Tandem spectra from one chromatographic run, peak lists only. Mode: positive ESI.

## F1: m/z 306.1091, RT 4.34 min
#	M/Z	intensity
1	59.0684	20
2	82.9183	29
3	82.9236	21
4	90.9772	24
5	157.8477	25
6	192.9135	43
7	202.8981	141
8	218.9140	26
9	220.9057	516
10	238.9203	103
11	243.9260	165
12	255.8831	42
13	265.9063	26
14	306.1089	999

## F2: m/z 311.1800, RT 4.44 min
#	M/Z	intensity
1	57.0704	150
2	73.0291	31
3	84.9603	25
4	97.0656	30
5	111.0449	21
6	153.0566	107
7	156.0131	74
8	156.0782	89
9	181.0516	39
10	189.1154	23
11	191.1095	22
12	209.1171	999
13	210.1234	115
14	237.1116	841
15	238.1151	147
16	255.1264	120
17	266.0850	92
18	284.0956	105
19	293.1786	73

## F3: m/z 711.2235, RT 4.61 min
#	M/Z	intensity
1	316.0845	154
2	317.0879	23
3	328.0847	25
4	334.0953	53
5	346.0957	23
6	360.0742	20
7	370.0591	51
8	398.0907	999
9	399.0938	215
10	400.0945	20
11	416.1011	291
12	417.1042	65
13	439.1162	21

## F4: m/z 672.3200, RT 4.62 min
#	M/Z	intensity
1	268.0960	999
2	269.0993	184
3	286.1064	486
4	287.1096	89
5	314.1374	511
6	315.1408	106

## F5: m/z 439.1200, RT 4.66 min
#	M/Z	intensity
1	87.0439	70
2	298.0785	39
3	316.0845	361
4	317.0870	69
5	328.0881	28
6	334.0947	120
7	346.1006	30
8	360.0832	35
9	370.0659	71
10	398.0408	46
11	398.0907	999
12	399.0934	208
13	400.1024	32
14	416.1014	306
15	417.1049	77

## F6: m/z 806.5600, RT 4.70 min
#	M/Z	intensity
1	86.0973	213
2	125.0008	51
3	146.9818	309
4	184.0733	999
5	236.1111	22
6	285.2783	20
7	317.6931	22
8	561.4575	23
9	623.5050	26
10	738.7617	25

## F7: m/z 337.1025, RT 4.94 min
#	M/Z	intensity
1	123.1182	186
2	308.0941	999
3	315.8878	179

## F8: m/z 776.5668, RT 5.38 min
#	M/Z	intensity
1	57.0703	25
2	67.0545	46
3	71.0858	25
4	79.0543	42
5	81.0700	41
6	86.0964	133
7	89.0598	44
8	91.0550	28
9	93.0698	45
10	95.0853	40
11	107.0854	25
12	124.9998	41
13	131.0859	26
14	133.0861	26
15	146.9817	57
16	184.0507	35
17	184.0734	999
18	185.0770	135
19	186.0778	51
20	385.2733	126
21	386.2770	31
22	392.2923	54

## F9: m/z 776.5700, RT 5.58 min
#	M/Z	intensity
1	60.0812	27
2	67.0544	39
3	79.0544	35
4	81.0700	41
5	86.0964	128
6	91.0541	28
7	93.0699	39
8	95.0855	28
9	105.0699	28
10	121.1014	21
11	124.9998	36
12	146.9817	60
13	184.0734	999
14	185.0770	169
15	186.0778	79
16	385.2734	109
17	386.2768	32
18	392.2921	46

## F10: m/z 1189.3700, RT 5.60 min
#	M/Z	intensity
1	60.0816	23
2	81.0706	21
3	86.0964	226
4	95.0863	28
5	125.0003	46
6	146.9818	234
7	184.0734	999
8	185.0768	63

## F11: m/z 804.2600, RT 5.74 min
#	M/Z	intensity
1	57.0703	24
2	67.0550	21
3	81.0701	29
4	86.0964	179
5	95.0854	33
6	146.9818	313
7	181.0712	29
8	184.0734	213
9	223.0669	31
10	237.0790	999
11	238.0798	171
12	239.0803	54
13	311.0964	36
14	623.5021	54
15	747.4927	27

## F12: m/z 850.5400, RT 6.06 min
#	M/Z	intensity
1	57.0708	28
2	67.0548	23
3	81.0705	34
4	86.0965	588
5	87.1007	26
6	91.0577	23
7	95.0862	47
8	97.1022	38
9	125.0010	25
10	146.9819	899
11	184.0735	999
12	185.0779	38
13	300.0711	21
14	336.8976	24
15	355.0757	22
16	463.4673	25
17	577.5229	41
18	599.5082	49
19	631.4141	26
20	665.0734	24
21	737.9708	26
22	782.5724	44

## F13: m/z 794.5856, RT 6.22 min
#	M/Z	intensity
1	86.0964	194
2	95.0854	21
3	124.9999	45
4	146.9818	211
5	184.0734	999
6	185.0769	44
7	611.4993	21

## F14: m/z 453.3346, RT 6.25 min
#	M/Z	intensity
1	71.0605	22
2	187.0367	999
3	188.0424	129
4	246.2479	25
5	413.2695	33
6	453.3337	269

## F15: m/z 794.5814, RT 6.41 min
#	M/Z	intensity
1	60.0811	24
2	81.0699	25
3	86.0964	216
4	95.0855	25
5	124.9999	46
6	146.9818	251
7	184.0734	999
8	185.0770	49
9	611.4993	27

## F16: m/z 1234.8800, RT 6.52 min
#	M/Z	intensity
1	67.0550	49
2	71.9390	37
3	81.0708	44
4	86.0965	456
5	95.0863	48
6	146.9818	999
7	153.0322	41
8	166.1660	47
9	184.0759	252
10	185.2052	40
11	424.3422	44
12	838.6906	46

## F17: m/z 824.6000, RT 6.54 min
#	M/Z	intensity
1	57.0705	24
2	86.0964	289
3	97.1020	21
4	125.0014	70
5	146.9818	178
6	162.9580	51
7	184.0735	999
8	185.0792	68

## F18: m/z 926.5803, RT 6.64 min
#	M/Z	intensity
1	86.0965	524
2	98.0805	46
3	106.0029	47
4	138.9306	45
5	146.9817	999
6	148.9886	48
7	178.9051	49
8	184.0759	235
9	384.7753	47
10	733.3273	48
11	785.9572	47

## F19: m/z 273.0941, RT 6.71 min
#	M/Z	intensity
1	87.0446	16
2	88.0762	15
3	90.9775	17
4	150.1043	22
5	273.0939	999

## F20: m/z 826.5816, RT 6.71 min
#	M/Z	intensity
1	67.0548	33
2	85.1017	31
3	86.0964	423
4	87.1003	25
5	146.9817	504
6	157.9436	24
7	158.8546	23
8	184.0734	999
9	185.0795	112
10	722.5430	28

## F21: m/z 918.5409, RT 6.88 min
#	M/Z	intensity
1	57.0706	39
2	67.0548	23
3	69.0704	24
4	71.0863	45
5	81.0497	21
6	81.0705	45
7	83.0861	37
8	86.0964	347
9	91.9236	30
10	95.0862	47
11	109.1021	23
12	146.9817	999
13	184.0757	31
14	275.8425	24
15	418.6952	21
16	577.5295	34
17	599.5117	118
18	600.5117	38
19	723.5028	41
20	782.5773	81
21	783.5814	27
22	822.0713	27

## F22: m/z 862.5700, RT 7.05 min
#	M/Z	intensity
1	57.0705	39
2	81.0703	35
3	83.0857	32
4	86.0964	479
5	91.9222	32
6	95.0864	40
7	108.0459	26
8	109.1017	34
9	145.1473	28
10	146.9818	999
11	156.9335	28
12	184.0734	490
13	258.0228	29
14	528.1299	35
15	611.5028	35
16	665.6906	39
17	735.4991	43
18	784.4464	34

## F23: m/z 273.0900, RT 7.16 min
#	M/Z	intensity
1	87.0446	24
2	150.1043	21
3	273.0938	999

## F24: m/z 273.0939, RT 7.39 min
#	M/Z	intensity
1	87.0448	21
2	269.0011	15
3	273.0938	999

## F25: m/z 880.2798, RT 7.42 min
#	M/Z	intensity
1	91.0574	22
2	181.0711	48
3	184.0735	48
4	223.0632	27
5	237.0789	999
6	238.0797	360
7	239.0803	229
8	240.0807	30
9	311.0969	40

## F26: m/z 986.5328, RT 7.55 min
#	M/Z	intensity
1	54.9644	21
2	57.0705	24
3	67.0551	25
4	71.0744	30
5	71.0861	44
6	83.0863	43
7	86.0964	465
8	95.0863	36
9	146.9817	999
10	214.1627	26
11	272.2388	27
12	577.5283	38
13	599.5106	61
14	782.5834	107
15	954.3743	31

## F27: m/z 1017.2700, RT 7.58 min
#	M/Z	intensity
1	73.0473	169
2	83.0403	65
3	86.0969	142
4	91.0572	999
5	139.9821	68
6	146.9819	568
7	167.0575	124
8	237.0824	453
9	238.0824	107
10	239.0783	136
11	265.8633	79
12	285.0125	134
13	299.0653	154
14	301.0610	151
15	312.0966	76
16	356.0768	115
17	357.0718	150
18	359.0285	97
19	361.0308	126
20	449.2753	91
21	630.9832	83

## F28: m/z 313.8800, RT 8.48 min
#	M/Z	intensity
1	84.9600	60
2	138.1204	39
3	237.0833	40
4	263.9080	49
5	268.0965	999
6	269.1039	205
7	273.8885	363
8	286.1066	459
9	287.1134	84
10	291.9047	247

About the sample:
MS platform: Q Exactive
Preparation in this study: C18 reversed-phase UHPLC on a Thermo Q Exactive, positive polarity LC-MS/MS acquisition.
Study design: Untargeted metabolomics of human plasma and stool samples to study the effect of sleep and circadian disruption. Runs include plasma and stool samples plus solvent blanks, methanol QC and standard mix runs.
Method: C18 RP-UHPLC, positive mode, Q Exactive
Run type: standard
Title: ONR HumanStudy
Tags: Sleep
MassIVE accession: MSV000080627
